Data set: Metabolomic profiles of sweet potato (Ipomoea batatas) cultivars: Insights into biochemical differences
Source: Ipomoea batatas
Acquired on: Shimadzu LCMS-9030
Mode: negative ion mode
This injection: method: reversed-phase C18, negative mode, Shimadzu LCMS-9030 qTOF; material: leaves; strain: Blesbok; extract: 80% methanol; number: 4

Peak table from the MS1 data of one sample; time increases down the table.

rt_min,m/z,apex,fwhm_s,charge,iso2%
4.06,610.218,1.3e3,4,-,-
4.06,565.232,1.1e3,8,-,-
4.06,515.824,1.1e3,3,-,-
4.06,187.097,9.6e2,4,-,-
4.06,339.052,9.2e2,4,-,-
4.06,599.177,9.0e2,3,-,-
4.06,617.221,8.6e2,4,-,-
4.06,525.201,8.1e2,6,-,-
4.07,445.189,1.5e3,3,-,-
4.07,661.158,9.7e2,5,-,-
4.07,521.167,9.6e2,3,-,-
4.07,821.238,8.6e2,4,-,-
4.07,450.212,8.0e2,4,-,-
4.07,457.115,3.0e3,4,1,-
4.07,633.220,1.8e3,12,-,-
4.07,515.372,1.5e3,2,-,-
4.07,457.245,1.3e3,5,1,-
4.07,695.200,1.3e3,3,-,-
4.07,599.212,1.1e3,3,-,-
4.07,721.237,9.3e2,1,-,-
4.07,523.181,9.1e2,4,-,-
4.07,563.181,9.0e2,4,-,-
4.07,544.148,9.0e2,3,-,-
4.07,452.081,8.8e2,2,-,-
4.08,512.223,3.1e3,6,-,-
4.08,287.096,3.0e3,5,-,-
4.08,550.239,2.8e3,6,-,-
4.08,413.113,2.6e3,4,1,-
4.08,547.198,2.4e3,3,-,-
4.08,229.144,1.5e3,4,-,-
4.08,495.191,1.4e3,9,-,-
4.08,821.326,1.1e3,3,1,-
4.08,903.445,9.6e2,4,-,-
4.08,459.130,9.3e2,5,-,-
4.08,547.230,2.4e3,2,-,-
4.08,389.182,2.0e3,3,1,-
4.08,637.246,1.5e3,7,-,-
4.08,433.245,1.1e3,3,-,-
4.08,769.334,9.1e2,3,-,-
4.08,785.228,2.8e3,4,1,-
